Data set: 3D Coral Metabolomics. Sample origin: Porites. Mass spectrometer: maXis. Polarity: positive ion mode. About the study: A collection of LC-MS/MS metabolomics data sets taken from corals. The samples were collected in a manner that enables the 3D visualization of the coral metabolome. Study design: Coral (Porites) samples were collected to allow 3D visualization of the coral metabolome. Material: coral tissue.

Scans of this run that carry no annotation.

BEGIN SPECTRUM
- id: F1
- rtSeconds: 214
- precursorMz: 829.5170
mz|Relative
126.059|9.43
144.948|9.30
189.867|11.42
213.130|12.74
308.195|26.68
309.199|9.16
379.282|10.75
407.268|13.15
520.313|54.44
520.364|17.40
521.309|25.90
522.332|10.22
617.398|37.99
829.519|100.00
END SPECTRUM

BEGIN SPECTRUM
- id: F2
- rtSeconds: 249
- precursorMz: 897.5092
mz|Relative
211.149|22.41
213.092|21.26
263.144|26.25
423.214|16.09
522.290|27.00
588.301|55.37
589.308|15.32
635.373|23.18
635.452|16.66
636.379|28.74
754.840|14.17
784.415|18.01
868.005|20.89
897.504|100.00
END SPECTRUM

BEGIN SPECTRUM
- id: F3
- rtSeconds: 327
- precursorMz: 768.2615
mz|Relative
145.821|7.15
167.121|6.31
195.112|6.99
203.103|30.22
204.108|5.47
221.042|5.55
231.129|5.81
277.703|5.47
282.149|5.39
300.156|100.00
301.157|20.54
334.688|6.40
441.114|7.91
573.054|6.06
END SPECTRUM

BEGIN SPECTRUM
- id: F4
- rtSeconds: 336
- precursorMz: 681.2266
mz|Relative
116.072|11.97
154.067|6.14
168.035|6.54
191.085|12.48
213.123|100.00
214.056|6.14
214.123|15.59
214.156|7.14
247.146|6.54
293.112|15.80
337.104|16.10
365.132|6.34
424.881|6.74
509.140|6.44
END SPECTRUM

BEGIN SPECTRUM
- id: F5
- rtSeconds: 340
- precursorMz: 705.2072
mz|Relative
235.103|15.92
320.125|9.20
323.262|8.70
332.119|14.05
353.230|8.58
383.008|8.95
411.156|11.94
526.229|21.64
527.238|15.67
606.160|21.14
607.161|10.57
624.283|17.54
703.208|74.85
705.205|100.00
END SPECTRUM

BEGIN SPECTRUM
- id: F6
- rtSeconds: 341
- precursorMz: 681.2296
mz|Relative
55.930|2.49
116.071|13.46
166.092|3.06
205.100|2.99
213.124|100.00
214.126|18.41
233.136|4.00
263.196|2.72
293.112|5.17
309.093|2.55
311.124|2.82
337.109|2.62
365.128|2.79
495.184|2.38
END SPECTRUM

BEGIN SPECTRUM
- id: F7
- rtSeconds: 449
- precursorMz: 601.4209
mz|Relative
111.079|14.62
124.043|14.40
166.931|13.98
209.128|13.55
242.032|13.77
281.135|14.84
295.196|13.98
321.182|14.20
323.195|100.00
324.192|13.98
325.209|24.95
401.089|13.98
417.744|14.20
532.414|13.77
END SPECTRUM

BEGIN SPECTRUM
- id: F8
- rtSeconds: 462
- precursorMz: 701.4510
mz|Relative
96.921|16.03
164.951|13.77
176.070|15.58
187.024|16.48
213.012|13.55
250.800|13.32
272.129|14.44
347.207|16.70
373.211|100.00
374.219|28.66
375.220|18.05
387.248|15.34
417.220|15.34
500.373|14.22
END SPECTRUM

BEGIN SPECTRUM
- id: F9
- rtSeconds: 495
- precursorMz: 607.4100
mz|Relative
234.079|9.30
257.238|8.09
321.199|7.28
337.088|7.68
377.245|7.14
390.844|9.70
420.002|7.01
435.202|6.87
438.318|7.28
450.306|8.62
495.157|8.49
502.335|7.14
515.350|9.30
607.411|100.00
END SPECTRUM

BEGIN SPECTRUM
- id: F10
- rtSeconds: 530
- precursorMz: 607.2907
mz|Relative
209.077|15.15
268.007|13.21
286.989|14.93
293.144|12.12
362.765|14.07
367.311|12.34
463.521|14.28
477.218|15.15
547.273|41.55
548.264|18.84
548.683|13.21
549.271|22.08
580.300|13.42
607.291|100.00
END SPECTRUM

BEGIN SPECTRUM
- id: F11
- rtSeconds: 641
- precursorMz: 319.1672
mz|Relative
80.948|27.93
134.093|18.51
151.006|16.55
151.084|19.15
202.841|25.66
213.115|26.61
237.117|16.88
238.060|17.86
238.112|12.34
275.132|23.71
278.924|13.96
280.154|13.64
302.157|26.61
319.166|100.00
END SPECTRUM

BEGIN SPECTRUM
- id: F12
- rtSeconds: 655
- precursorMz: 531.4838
mz|Relative
80.949|14.75
105.002|8.91
116.076|12.96
124.056|9.08
180.992|9.40
247.049|9.89
251.083|9.89
253.084|9.72
283.119|9.72
302.070|11.18
304.288|13.29
327.119|9.08
355.168|12.16
531.483|100.00
END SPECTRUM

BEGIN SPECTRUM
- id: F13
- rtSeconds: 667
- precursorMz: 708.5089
mz|Relative
181.085|18.82
233.026|17.74
309.033|17.47
438.202|17.74
491.202|18.54
495.264|77.44
496.268|36.82
551.325|100.00
552.328|44.09
554.271|18.01
607.391|93.02
608.387|62.35
663.450|86.04
664.456|70.17
END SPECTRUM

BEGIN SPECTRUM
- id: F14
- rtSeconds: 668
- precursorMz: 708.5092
mz|Relative
256.822|21.48
264.067|14.67
316.079|15.09
409.284|14.47
495.263|47.51
498.278|15.28
551.329|91.11
551.415|15.09
552.342|39.26
607.386|100.00
608.393|58.45
609.396|24.58
663.451|83.45
664.454|52.05
END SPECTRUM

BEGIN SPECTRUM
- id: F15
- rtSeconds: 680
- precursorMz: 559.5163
mz|Relative
90.978|15.12
96.923|17.15
135.006|15.12
147.016|23.71
149.099|14.22
157.130|16.48
188.034|18.96
190.020|15.12
212.999|14.22
270.971|15.80
278.918|16.25
288.946|16.93
379.197|15.12
559.514|100.00
END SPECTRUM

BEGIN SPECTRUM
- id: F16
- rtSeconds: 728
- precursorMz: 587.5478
mz|Relative
90.979|14.60
148.934|13.27
166.100|13.72
189.022|14.16
190.019|23.89
216.921|21.68
241.040|12.83
249.125|15.04
255.917|13.05
260.035|13.50
267.116|13.94
336.881|13.05
358.149|13.50
587.545|100.00
END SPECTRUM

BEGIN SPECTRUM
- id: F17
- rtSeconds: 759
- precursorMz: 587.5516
mz|Relative
109.104|16.43
135.997|16.43
175.141|14.49
196.861|15.70
198.863|14.25
206.899|20.78
233.026|32.37
269.253|14.49
291.962|14.25
459.326|16.66
467.116|15.70
557.272|17.40
585.472|19.81
587.544|100.00
END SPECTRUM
